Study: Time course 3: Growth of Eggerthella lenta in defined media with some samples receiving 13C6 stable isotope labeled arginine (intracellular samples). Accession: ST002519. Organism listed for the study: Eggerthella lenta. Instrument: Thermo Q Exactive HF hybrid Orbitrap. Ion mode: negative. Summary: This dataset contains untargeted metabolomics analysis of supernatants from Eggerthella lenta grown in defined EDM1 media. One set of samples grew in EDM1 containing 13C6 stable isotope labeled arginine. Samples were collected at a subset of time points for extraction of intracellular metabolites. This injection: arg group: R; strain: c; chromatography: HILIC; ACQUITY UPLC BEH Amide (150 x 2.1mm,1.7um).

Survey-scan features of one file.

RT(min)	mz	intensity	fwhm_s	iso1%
10.02	118.051	1.5e5	3	-
10.02	181.938	7.1e4	11	-
10.02	117.919	4.6e4	58	-
10.02	116.952	1.9e4	33	-
10.02	177.903	1.8e4	61	-
10.05	154.928	1.4e4	26	-
10.06	117.929	1.2e5	25	-
10.06	113.926	7.7e4	64	-
10.06	314.906	4.8e4	20	-
10.06	212.016	1.3e4	9	-
10.06	262.922	1.1e4	18	-
10.07	216.929	9.0e4	26	-
10.07	311.002	3.1e4	10	-
10.07	284.916	2.8e4	24	-
10.08	130.984	1.2e4	31	-
10.11	412.884	1.6e4	23	-
10.13	96.972	2.5e4	4	-
10.13	336.888	2.4e4	22	-
10.14	61.979	2.3e4	16	-
10.15	210.950	1.8e4	27	-
10.15	116.953	1.3e4	10	-
10.18	181.947	5.6e4	26	-
10.19	158.979	1.7e5	37	13
10.19	78.959	1.3e5	5	-
10.19	90.987	4.4e4	13	-
10.19	61.998	1.8e4	10	-
10.19	116.996	1.6e4	16	-
10.19	112.964	1.2e4	14	-
10.19	128.008	1.1e4	37	-
10.23	232.945	2.8e4	26	-
10.25	130.051	1.6e5	21	-
10.25	118.051	1.4e5	8	-
10.25	102.020	1.2e5	14	-
10.25	316.854	3.5e4	25	-
10.25	301.906	1.3e4	20	-
10.25	124.984	1.3e4	43	-
10.25	212.016	1.2e4	16	-
10.27	254.927	1.5e4	25	-
10.28	96.987	2.0e4	22	-
10.28	236.888	1.3e4	30	-
10.28	113.008	1.2e4	23	-
10.30	201.906	2.8e4	23	-
10.30	226.966	1.5e4	24	-
10.31	243.900	2.6e4	21	-
10.31	116.931	1.6e4	6	-
10.36	118.051	1.6e5	9	-
10.36	129.056	8.9e4	22	13
10.36	212.132	1.4e4	24	-
10.40	111.020	1.5e5	10	-
10.40	91.000	2.2e4	7	-
10.41	115.945	1.2e4	10	-
10.45	129.056	9.0e4	10	-
10.45	248.910	3.4e4	42	-
10.45	294.915	1.9e4	32	-
10.45	146.969	1.3e4	9	-
10.47	98.025	8.2e4	61	6
10.47	132.868	5.9e4	17	-
10.47	90.988	4.8e4	13	-
10.47	61.979	2.0e4	22	-
10.47	91.000	1.8e4	23	-
10.47	212.019	1.5e4	35	-
10.47	116.996	1.5e4	15	-
10.47	116.906	1.3e4	18	-
10.48	118.051	1.3e5	12	-
10.48	178.949	3.2e4	35	-
10.48	174.913	1.9e4	12	-
10.48	246.887	1.7e4	42	-
10.48	346.887	1.4e4	23	-
10.49	176.952	1.4e4	17	-
10.51	226.928	7.0e4	36	-
10.51	146.961	4.0e4	12	-
10.51	208.917	2.4e4	21	-
10.51	176.960	1.9e4	31	-
10.51	378.868	1.5e4	22	-
10.52	130.051	1.3e5	3	-
10.52	175.960	4.8e4	39	-
10.52	316.897	1.7e4	38	-
10.52	165.895	1.4e4	31	-
10.52	243.918	1.2e4	29	-
10.53	174.926	3.4e4	46	19
10.53	310.880	2.0e4	23	-
10.53	171.932	1.9e4	43	-
10.56	372.902	2.6e4	25	-
10.57	242.944	6.2e4	43	-
10.57	304.914	5.4e4	25	-
10.57	278.899	2.4e4	24	-
10.59	130.051	1.4e5	3	-
10.59	163.897	4.5e4	37	-
10.59	310.931	2.1e4	63	-
10.59	117.043	1.3e4	23	-
10.59	96.988	1.3e4	24	-
10.60	164.927	1.8e4	33	-
10.61	322.887	1.2e4	40	-
10.64	111.020	1.4e5	8	-
10.64	129.056	8.5e4	9	-
10.64	90.988	3.9e4	9	-
10.64	146.961	3.9e4	10	-
10.65	61.998	1.4e4	5	-
10.66	129.936	3.2e4	42	-
10.66	174.999	1.7e4	10	-
10.68	223.909	1.7e4	31	-
10.68	259.934	1.1e4	30	-
10.69	326.853	2.0e4	43	-
10.71	320.887	4.7e4	59	-
10.72	91.019	4.0e4	5	-
10.72	388.874	1.9e4	57	-
10.72	450.845	1.1e4	29	-
10.77	111.020	1.4e5	6	-
10.77	130.051	1.4e5	13	-
10.77	96.960	6.0e4	12	-
10.77	146.961	3.2e4	13	-
10.79	117.929	6.9e4	11	-
10.79	174.914	1.8e4	14	-
10.83	91.020	4.6e4	18	-
10.85	394.840	1.5e4	58	-
10.88	130.051	1.6e5	27	-
10.88	111.020	1.5e5	18	-
10.88	118.051	1.4e5	24	-
10.88	102.020	1.1e5	32	-
10.88	129.056	1.1e5	26	-
10.91	202.929	4.8e4	62	-
10.91	90.988	4.8e4	30	-
10.91	285.909	3.5e4	34	-
10.91	212.020	1.3e4	39	-
10.91	96.952	1.3e4	38	-
10.91	146.969	1.2e4	18	-
10.93	91.000	1.8e4	12	-
10.95	91.019	4.5e4	6	-
10.95	61.998	1.7e4	18	-
10.95	212.133	1.4e4	11	-
10.95	175.000	1.4e4	21	-
10.95	96.988	1.2e4	15	-
10.95	116.058	1.1e4	32	-
10.97	100.934	9.9e4	25	-
11.07	146.961	1.7e4	18	-
11.07	212.016	1.3e4	11	-
11.08	118.051	1.2e5	5	-
11.08	129.976	7.9e4	57	-
11.08	96.960	6.2e4	30	-
11.12	147.000	1.1e4	9	-
11.15	116.996	1.6e4	34	-
11.15	96.971	1.2e4	3	-
11.16	111.020	1.5e5	3	-
11.16	118.051	1.2e5	11	-
11.17	129.976	8.1e4	10	-
11.21	111.020	1.6e5	6	-
11.21	146.969	1.6e4	11	-
11.29	130.051	1.4e5	5	-
11.35	111.020	1.4e5	6	-
11.35	118.051	1.2e5	8	-
11.36	146.933	1.4e4	45	-
11.41	130.051	1.5e5	14	-
11.41	96.960	6.0e4	20	-
11.41	117.043	1.3e4	26	-
11.43	111.020	1.4e5	6	-
11.43	61.997	2.0e4	6	-
11.45	118.051	1.3e5	12	-
11.45	102.020	1.1e5	30	-
11.45	113.008	1.1e4	26	-
11.48	91.020	4.1e4	11	-
11.48	91.007	2.0e4	11	-
11.56	129.056	1.1e5	29	-
11.63	130.051	1.4e5	6	-
11.71	61.998	1.7e4	13	-
11.71	257.955	1.2e4	11	-
11.72	207.976	2.1e4	35	-
11.72	150.983	1.4e4	24	-
11.72	146.969	1.3e4	5	-
11.72	116.997	1.1e4	8	-
11.73	147.000	1.3e4	6	-
11.76	152.979	4.3e4	32	-
11.76	179.981	1.7e4	30	-
11.77	154.974	2.6e4	30	-
11.79	130.051	1.3e5	9	-
11.81	111.020	1.5e5	6	-
11.81	118.051	1.2e5	10	-
11.81	129.056	1.1e5	7	-
11.81	102.020	1.0e5	3	-
11.84	212.016	1.2e4	13	-
11.85	212.131	1.3e4	19	-
11.92	130.051	1.5e5	9	-
11.92	111.020	1.4e5	6	-
11.92	118.051	1.2e5	6	-
11.92	91.020	4.0e4	3	-
11.92	147.000	1.9e4	3	-
11.98	129.056	1.3e5	10	-
